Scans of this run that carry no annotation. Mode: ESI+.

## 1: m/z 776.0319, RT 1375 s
strong (>30%): 184.0491 384.7910 426.7940 441.7080 468.7370 483.9590 510.7480 511.0951 514.8781 542.9700 578.9730 591.8920 606.0081 716.0010
medium (5-30%): 356.7061 400.7291 469.0870 485.0760 495.7981 526.8510 552.9810 564.0430

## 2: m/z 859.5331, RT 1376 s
strong (>30%): 184.0470
medium (5-30%): 86.0910 185.0070 313.2550 476.3370 502.3910 599.5961 813.5521
weak (<5%): 125.0561 243.0470

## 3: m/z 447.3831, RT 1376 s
strong (>30%): 148.9480 165.0871 361.0760 429.4200
medium (5-30%): 56.9770 71.0640 72.9981 85.0570 91.0421 99.0680 111.0851 135.0380 139.0380 163.0320 167.0141 181.0710 342.9350 359.0890 359.9360 401.3331
weak (<5%): 68.9511 149.9070

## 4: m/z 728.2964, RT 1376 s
strong (>30%): 184.0350 185.0410
medium (5-30%): 186.0380 286.2620 287.3481

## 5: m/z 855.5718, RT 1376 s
strong (>30%): 184.0590 672.5580
medium (5-30%): 86.1070 146.9341 185.0650 502.2551 576.6360 671.5461 796.5291 797.0030
weak (<5%): 795.5550

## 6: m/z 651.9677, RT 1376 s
strong (>30%): 509.9521 524.9030 551.9860
medium (5-30%): 91.0490 358.3720 359.1170 359.9271 384.0200 398.9100 425.8780 441.7411 467.8430 468.1590 482.9820 513.8550 525.2260 556.7120 557.1090 583.9150 584.3830 610.1161 625.8491

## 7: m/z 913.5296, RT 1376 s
strong (>30%): 645.5560 769.4260 828.5450
medium (5-30%): 86.0550 146.9411 465.1850 623.5231 646.0900 769.7850
weak (<5%): 183.9590

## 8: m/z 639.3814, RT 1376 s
strong (>30%): 363.1660 471.1870 527.3151 583.3821
medium (5-30%): 307.1281 415.2210 419.2200

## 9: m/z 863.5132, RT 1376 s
strong (>30%): 146.9640 596.5400 720.4280 779.6080
medium (5-30%): 86.1160 184.0600 466.5670 504.3570 540.5270 574.5031 595.3380 595.6390 596.9451 681.5151 719.5471 818.3130
weak (<5%): 84.9240 526.1900 796.4350

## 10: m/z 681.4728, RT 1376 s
strong (>30%): 119.0461 120.0530
medium (5-30%): 121.0610 184.0661

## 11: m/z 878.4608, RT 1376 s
strong (>30%): 305.9651
medium (5-30%): 86.0720 104.0630 147.0110 184.1031 601.5430 609.6280 695.4260 819.6040
weak (<5%): 95.1050 593.6490

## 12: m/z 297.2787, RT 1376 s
strong (>30%): 56.9580 225.0770 227.0240
medium (5-30%): 54.9680 69.0620 71.0251 72.9550 74.9761 81.0460 83.0060 85.0100 90.9550 93.0410 95.0630 97.1090 111.1440 133.1350 226.0930 228.9700 281.1270 282.9790
weak (<5%): 137.1010

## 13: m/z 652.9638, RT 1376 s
strong (>30%): 469.8620 511.8950 526.8320 554.0081 581.3010 637.3221
medium (5-30%): 184.1900 384.7561 385.7190 401.7450 426.6570 427.8910 442.9060 443.9860 468.7800 470.2440 484.9091 486.0670 511.4530 525.3060 542.5970 586.0001

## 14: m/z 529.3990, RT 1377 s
strong (>30%): 104.1021 184.0800
medium (5-30%): 83.0861 85.9830 123.1330 511.4540
weak (<5%): 125.0450

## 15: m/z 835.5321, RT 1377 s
strong (>30%): 184.0701 575.6110
medium (5-30%): 86.1090 185.0461
weak (<5%): 81.0870 95.0460 239.2060 690.5551

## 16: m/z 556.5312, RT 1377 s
strong (>30%): 69.0510 70.9601 81.0661 83.0241 95.0751 97.0930 109.1330 225.1720 258.1980 444.3890 500.3051
medium (5-30%): 67.0661 121.1301 123.0981 135.1110 139.0180 149.1400 240.2370 311.1910 314.2021 443.3110 499.3620

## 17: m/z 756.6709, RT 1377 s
strong (>30%): 184.0151
medium (5-30%): 494.4590

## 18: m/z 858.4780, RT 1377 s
strong (>30%): 184.1021 283.1071
medium (5-30%): 86.0520 284.0601 285.9960 476.3181 576.4470
weak (<5%): 242.0130 502.2711 502.5720

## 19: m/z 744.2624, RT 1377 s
strong (>30%): 184.0280 355.1021 358.9890 429.1210
medium (5-30%): 73.0730 91.0390 167.0040 220.9931 222.9510 224.9830 240.2410 285.0050 298.9700 340.9690 370.9810 469.8911 490.0190 511.8700 538.8411 620.3980 620.7350 621.1650

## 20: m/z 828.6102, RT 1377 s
strong (>30%): 645.5940
medium (5-30%): 86.1171 146.9601 623.5731 769.5520
weak (<5%): 184.0511 337.3550

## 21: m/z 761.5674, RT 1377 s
strong (>30%): 184.1010 185.0910 578.6330
medium (5-30%): 86.1180 146.9870 186.1450 187.1250 577.5590 702.6280

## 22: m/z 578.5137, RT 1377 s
strong (>30%): 184.0240
medium (5-30%): 67.0020 70.9930 81.0380 82.0100 83.0390 84.0321 85.1050 102.1160 108.9651 109.9861 121.0630 123.0871 137.0570 166.1831 183.0000 202.0100 216.1290 285.1871 485.3620 543.3480 561.4470

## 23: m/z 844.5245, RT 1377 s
strong (>30%): 184.0650 595.5800 663.5590 719.4400 778.6710 787.4520
medium (5-30%): 70.9740 86.0720 146.9430 149.0581 162.8680 165.0830 221.1160 224.9361 238.8560 239.1870 295.1600 299.1541 355.0581 573.4260 662.4471 663.9500

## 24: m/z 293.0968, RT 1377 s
strong (>30%): 101.0451 123.0530 148.9960
medium (5-30%): 55.0081 56.9770 58.9561 66.8840 68.9490 71.0370 80.9170 95.1200 107.0860 109.1361 134.9741 177.0250 180.9431 195.2280 197.0430 209.2030 219.0241 237.2000 257.2691

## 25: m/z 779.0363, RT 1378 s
strong (>30%): 147.0121 574.5560 596.5681 720.5211
medium (5-30%): 86.0940 573.5820 595.4800 596.0601 719.5681
weak (<5%): 183.9811 581.9160

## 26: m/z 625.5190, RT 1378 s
strong (>30%): 94.9521 339.3250 625.5220
medium (5-30%): 67.0061 69.0401 81.0981 83.0971 91.0570 93.0301 97.0340 105.0660 109.0711 119.0730 121.1450 133.1600 149.0390 203.1980 221.0990 225.0880 239.0721 239.9810 295.0830

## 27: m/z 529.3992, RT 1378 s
strong (>30%): 104.0870 184.0621 369.3411
medium (5-30%): 86.1000 105.0631 125.0570 126.9890 185.0670 512.3370
weak (<5%): 124.0290 418.2551

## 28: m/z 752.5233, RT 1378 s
strong (>30%): 146.9660 184.0381 547.5220 569.4791 693.4780

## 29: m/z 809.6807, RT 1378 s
strong (>30%): 184.0901 185.0320
medium (5-30%): 86.1141 186.0551

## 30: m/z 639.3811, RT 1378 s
strong (>30%): 363.1390 364.2210 471.2271 472.1591 528.3840 584.3870
medium (5-30%): 283.3150 307.2410 308.2410 419.1360 420.3400 472.5400 527.2531 583.2860
weak (<5%): 415.0191 416.2970

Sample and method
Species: Homo sapiens
Instrument: Orbitrap Eclipse
Preparation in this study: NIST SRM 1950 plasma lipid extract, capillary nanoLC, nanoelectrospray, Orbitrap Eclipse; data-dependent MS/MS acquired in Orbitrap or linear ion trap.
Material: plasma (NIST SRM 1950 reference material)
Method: MS/MS in quadrupole linear ion trap
Project: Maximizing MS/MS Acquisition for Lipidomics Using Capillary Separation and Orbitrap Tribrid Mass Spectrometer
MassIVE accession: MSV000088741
